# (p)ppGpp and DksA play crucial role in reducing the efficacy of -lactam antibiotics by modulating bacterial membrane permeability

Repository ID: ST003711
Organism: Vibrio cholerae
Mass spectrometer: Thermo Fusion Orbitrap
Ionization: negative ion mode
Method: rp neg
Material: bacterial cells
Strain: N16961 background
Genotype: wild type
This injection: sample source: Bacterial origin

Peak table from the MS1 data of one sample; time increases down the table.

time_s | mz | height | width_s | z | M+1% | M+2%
432 | 146.9875 | 5.1e3 | 27 | - | - | -
432 | 233.8612 | 4.9e3 | 128 | - | - | -
432 | 421.8837 | 4.5e3 | 27 | - | - | -
432 | 127.0013 | 4.4e3 | 39 | - | - | -
432 | 271.8350 | 4.0e3 | 21 | - | - | -
433 | 230.9559 | 2.4e4 | 207 | - | - | -
433 | 448.1680 | 1.8e4 | 7 | - | - | -
433 | 212.9793 | 1.2e4 | 94 | - | - | -
433 | 138.9067 | 3.9e3 | 11 | - | - | -
435 | 174.8288 | 6.1e3 | 16 | - | - | -
435 | 195.8552 | 5.5e3 | 19 | - | - | -
435 | 68.9955 | 3.8e3 | 35 | - | - | -
435 | 235.8583 | 3.7e3 | 18 | - | - | -
437 | 91.0141 | 1.7e4 | 19 | - | - | -
437 | 221.9030 | 4.7e3 | 41 | - | - | -
437 | 344.9115 | 4.3e3 | 18 | - | - | -
437 | 126.9792 | 3.7e3 | 11 | - | - | -
437 | 660.8242 | 3.6e3 | 11 | - | - | -
437 | 640.8397 | 3.2e3 | 11 | - | - | -
437 | 141.0188 | 2.7e3 | 12 | - | - | -
439 | 884.5111 | 1.4e4 | 5 | - | - | -
439 | 167.0349 | 1.2e4 | 12 | - | - | -
439 | 136.8630 | 7.7e3 | 58 | - | - | -
439 | 184.9504 | 5.4e3 | 28 | - | - | -
439 | 159.9819 | 4.8e3 | 25 | - | - | -
439 | 225.9267 | 4.5e3 | 16 | - | - | -
439 | 269.8451 | 3.9e3 | 69 | - | - | -
439 | 274.0159 | 3.3e3 | 11 | - | - | -
441 | 514.8204 | 3.3e3 | 18 | - | - | -
441 | 139.0030 | 2.7e3 | 11 | - | - | -
442 | 258.9160 | 3.4e4 | 373 | - | - | -
442 | 187.0612 | 6.0e3 | 19 | - | - | -
442 | 176.9603 | 3.9e3 | 58 | - | - | -
442 | 541.8393 | 3.8e3 | 16 | - | - | -
442 | 480.8862 | 3.5e3 | 19 | - | - | -
444 | 554.8907 | 4.3e3 | 12 | - | - | -
444 | 172.9412 | 3.8e3 | 12 | - | - | -
444 | 683.8310 | 3.2e3 | 11 | - | - | -
446 | 234.9837 | 3.9e3 | 27 | - | - | -
446 | 271.8349 | 3.2e3 | 7 | - | - | -
448 | 170.8708 | 2.0e4 | 328 | - | - | -
448 | 712.8434 | 1.5e4 | 5 | - | - | -
448 | 486.9034 | 6.0e3 | 64 | - | - | -
448 | 200.9975 | 5.8e3 | 51 | - | - | -
448 | 162.9398 | 4.7e3 | 58 | - | - | -
448 | 276.9241 | 4.5e3 | 39 | - | - | -
448 | 193.0506 | 4.5e3 | 7 | - | - | -
448 | 417.8997 | 4.3e3 | 19 | - | - | -
448 | 114.0195 | 4.1e3 | 14 | - | - | -
448 | 273.9958 | 3.9e3 | 14 | - | - | -
448 | 192.9589 | 3.6e3 | 11 | - | - | -
448 | 180.9916 | 3.2e3 | 14 | - | - | -
448 | 446.8328 | 3.2e3 | 23 | - | - | -
449 | 130.9440 | 3.5e4 | 152 | - | - | -
449 | 90.9955 | 1.2e4 | 53 | - | - | -
451 | 91.2350 | 9.2e3 | 14 | - | - | -
451 | 524.8492 | 7.0e3 | 90 | - | - | -
451 | 333.8651 | 5.9e3 | 19 | - | - | -
451 | 392.8684 | 4.2e3 | 12 | - | - | -
453 | 90.9926 | 1.7e4 | 18 | - | - | -
453 | 148.9701 | 1.6e4 | 303 | - | - | -
453 | 329.1244 | 7.8e3 | 11 | - | - | -
453 | 178.9937 | 6.7e3 | 34 | - | - | -
453 | 90.7729 | 6.7e3 | 25 | - | - | -
453 | 172.8320 | 6.0e3 | 188 | - | - | -
453 | 438.8741 | 4.7e3 | 27 | - | - | -
453 | 283.0212 | 4.4e3 | 7 | - | - | -
453 | 349.9124 | 4.2e3 | 43 | - | - | -
453 | 589.8423 | 4.1e3 | 28 | - | - | -
453 | 536.8844 | 3.7e3 | 19 | - | - | -
455 | 191.0137 | 1.1e4 | 66 | - | - | -
455 | 150.9986 | 4.9e3 | 30 | - | - | -
455 | 234.9119 | 4.7e3 | 27 | - | - | -
455 | 174.8283 | 4.7e3 | 25 | - | - | -
456 | 327.8594 | 5.2e3 | 12 | - | - | -
458 | 229.1559 | 1.9e4 | 7 | - | - | -
458 | 205.0093 | 4.4e3 | 12 | - | - | -
458 | 153.8998 | 3.5e3 | 9 | - | - | -
460 | 175.9594 | 1.2e4 | 245 | - | - | -
460 | 179.0349 | 8.5e3 | 23 | - | - | -
460 | 171.1026 | 6.0e3 | 57 | - | - | -
460 | 275.0160 | 5.0e3 | 19 | - | - | -
460 | 383.8653 | 4.2e3 | 27 | - | - | -
460 | 473.8517 | 4.0e3 | 19 | - | - | -
460 | 204.9245 | 3.8e3 | 11 | - | - | -
462 | 228.9941 | 1.6e4 | 44 | - | - | -
462 | 479.8688 | 7.7e3 | 96 | - | - | -
462 | 412.8990 | 5.6e3 | 106 | - | - | -
462 | 222.9836 | 4.7e3 | 48 | - | - | -
462 | 141.8679 | 4.4e3 | 14 | - | - | -
464 | 144.0454 | 2.0e4 | 7 | - | - | -
464 | 168.8362 | 1.5e4 | 165 | - | - | -
464 | 233.0018 | 1.1e4 | 16 | - | - | -
464 | 147.9628 | 1.1e4 | 236 | - | - | -
464 | 143.0712 | 1.1e4 | 144 | - | - | -
465 | 358.1987 | 1.1e4 | 9 | - | - | -
465 | 188.9980 | 1.1e4 | 96 | - | - | -
465 | 264.9917 | 6.6e3 | 30 | - | - | -
465 | 340.8996 | 6.3e3 | 73 | - | - | -
465 | 453.8675 | 6.0e3 | 48 | - | - | -
465 | 252.9743 | 4.8e3 | 11 | - | - | -
465 | 402.9847 | 4.1e3 | 25 | - | - | -
465 | 311.9347 | 3.0e3 | 14 | - | - | -
467 | 138.0195 | 3.5e4 | 9 | - | - | -
467 | 219.0306 | 1.7e4 | 11 | - | - | -
467 | 592.8368 | 5.8e3 | 90 | - | - | -
467 | 277.9907 | 5.7e3 | 18 | - | - | -
467 | 214.9534 | 5.2e3 | 58 | - | - | -
467 | 290.9712 | 5.1e3 | 16 | - | - | -
467 | 381.8682 | 4.1e3 | 41 | - | - | -
469 | 514.3249 | 2.3e4 | 5 | - | - | -
469 | 91.0143 | 2.0e4 | 44 | - | - | -
469 | 199.0434 | 9.0e3 | 7 | - | - | -
469 | 245.9844 | 7.8e3 | 35 | - | - | -
469 | 227.9668 | 6.0e3 | 57 | - | - | -
469 | 248.9994 | 4.9e3 | 28 | - | - | -
469 | 469.8400 | 4.5e3 | 34 | - | - | -
471 | 372.2142 | 3.0e4 | 7 | - | - | -
471 | 196.9843 | 1.2e4 | 30 | - | - | -
471 | 456.8616 | 7.7e3 | 96 | - | - | -
472 | 157.0869 | 8.9e3 | 115 | - | - | -
472 | 342.2401 | 5.9e3 | 14 | - | - | -
472 | 261.0001 | 5.6e3 | 21 | - | - | -
472 | 212.9982 | 5.5e3 | 39 | - | - | -
472 | 302.8993 | 5.2e3 | 44 | - | - | -
472 | 181.9766 | 4.7e3 | 51 | - | - | -
472 | 119.9073 | 4.4e3 | 19 | - | - | -
474 | 530.8662 | 1.1e4 | 167 | - | - | -
474 | 168.0301 | 8.5e3 | 14 | - | - | -
474 | 666.8416 | 4.6e3 | 34 | - | - | -
476 | 326.9035 | 3.4e4 | 304 | - | - | -
476 | 90.9932 | 2.0e4 | 23 | - | - | -
476 | 411.8812 | 1.7e4 | 224 | - | - | -
476 | 127.0763 | 1.2e4 | 11 | - | - | -
476 | 204.9567 | 1.0e4 | 119 | - | - | -
476 | 331.0225 | 8.0e3 | 48 | - | - | -
476 | 229.1082 | 4.4e3 | 12 | - | - | -
478 | 199.0000 | 1.3e4 | 28 | - | - | -
478 | 269.0056 | 9.2e3 | 76 | - | - | -
478 | 245.9889 | 7.5e3 | 27 | - | - | -
478 | 101.9336 | 6.0e3 | 67 | - | - | -
478 | 260.0046 | 5.7e3 | 69 | - | - | -
478 | 270.9710 | 5.2e3 | 18 | - | - | -
478 | 243.9471 | 4.8e3 | 97 | - | - | -
479 | 269.1033 | 2.3e4 | 7 | - | - | -
479 | 128.8779 | 6.7e3 | 156 | - | - | -
479 | 343.9789 | 6.2e3 | 44 | - | - | -
479 | 424.9117 | 5.0e3 | 34 | - | - | -
479 | 521.8548 | 5.0e3 | 39 | - | - | -
479 | 317.9515 | 4.8e3 | 115 | - | - | -
479 | 263.0150 | 3.5e3 | 12 | - | - | -
481 | 327.9213 | 1.8e4 | 154 | - | - | -
481 | 208.9365 | 1.1e4 | 142 | - | - | -
481 | 242.9898 | 1.1e4 | 43 | - | - | -
481 | 285.0006 | 1.1e4 | 64 | - | - | -
481 | 367.9067 | 7.2e3 | 85 | - | - | -
481 | 508.8766 | 7.1e3 | 80 | - | - | -
481 | 205.0293 | 7.0e3 | 62 | - | - | -
481 | 370.8867 | 5.9e3 | 76 | - | - | -
481 | 382.9986 | 5.3e3 | 32 | - | - | -
481 | 76.9878 | 4.8e3 | 78 | - | - | -
481 | 191.8551 | 4.0e3 | 18 | - | - | -
483 | 277.9952 | 1.1e4 | 44 | - | - | -
483 | 166.9243 | 1.0e4 | 197 | - | - | -
483 | 169.0081 | 7.7e3 | 11 | - | - | -
483 | 224.9991 | 7.3e3 | 66 | - | - | -
483 | 267.0100 | 5.7e3 | 76 | - | - | -
483 | 408.8872 | 5.3e3 | 96 | - | - | -
483 | 315.8778 | 4.8e3 | 25 | - | - | -
485 | 507.1864 | 2.8e4 | 7 | - | - | -
485 | 223.0200 | 2.1e4 | 46 | - | - | -
485 | 236.9793 | 1.8e4 | 18 | - | - | -
485 | 301.0121 | 1.4e4 | 64 | - | - | -
485 | 216.9930 | 1.3e4 | 21 | - | - | -
485 | 221.0043 | 1.2e4 | 60 | - | - | -
485 | 173.0031 | 9.5e3 | 34 | - | - | -
485 | 324.0125 | 9.1e3 | 50 | - | - | -
485 | 233.0043 | 9.1e3 | 25 | - | - | -
485 | 282.9410 | 7.5e3 | 46 | - | - | -
485 | 299.0162 | 6.1e3 | 67 | - | - | -
485 | 150.9992 | 4.7e3 | 12 | - | - | -
485 | 274.0203 | 4.2e3 | 16 | - | - | -
487 | 153.0556 | 1.8e4 | 7 | - | - | -
487 | 152.9968 | 1.6e4 | 16 | - | - | -
487 | 197.0455 | 1.6e4 | 7 | - | - | -
487 | 289.0121 | 1.2e4 | 53 | - | - | -
487 | 185.0819 | 1.0e4 | 51 | - | - | -
487 | 181.9174 | 7.6e3 | 101 | - | - | -
487 | 361.9695 | 6.9e3 | 11 | - | - | -
487 | 336.0126 | 5.3e3 | 23 | - | - | -
488 | 261.1345 | 3.4e4 | 11 | - | - | -
488 | 211.0000 | 2.8e4 | 71 | - | - | -
488 | 286.9962 | 2.7e4 | 50 | - | - | -
488 | 172.8301 | 1.4e4 | 151 | - | - | -
488 | 333.1112 | 1.3e4 | 9 | - | - | -
488 | 317.0069 | 1.3e4 | 74 | - | - | -
488 | 288.9367 | 8.2e3 | 51 | - | - | -
488 | 118.9267 | 4.2e3 | 16 | - | - | -
490 | 154.9741 | 3.2e4 | 163 | - | - | -
490 | 292.0064 | 1.3e4 | 66 | - | - | -
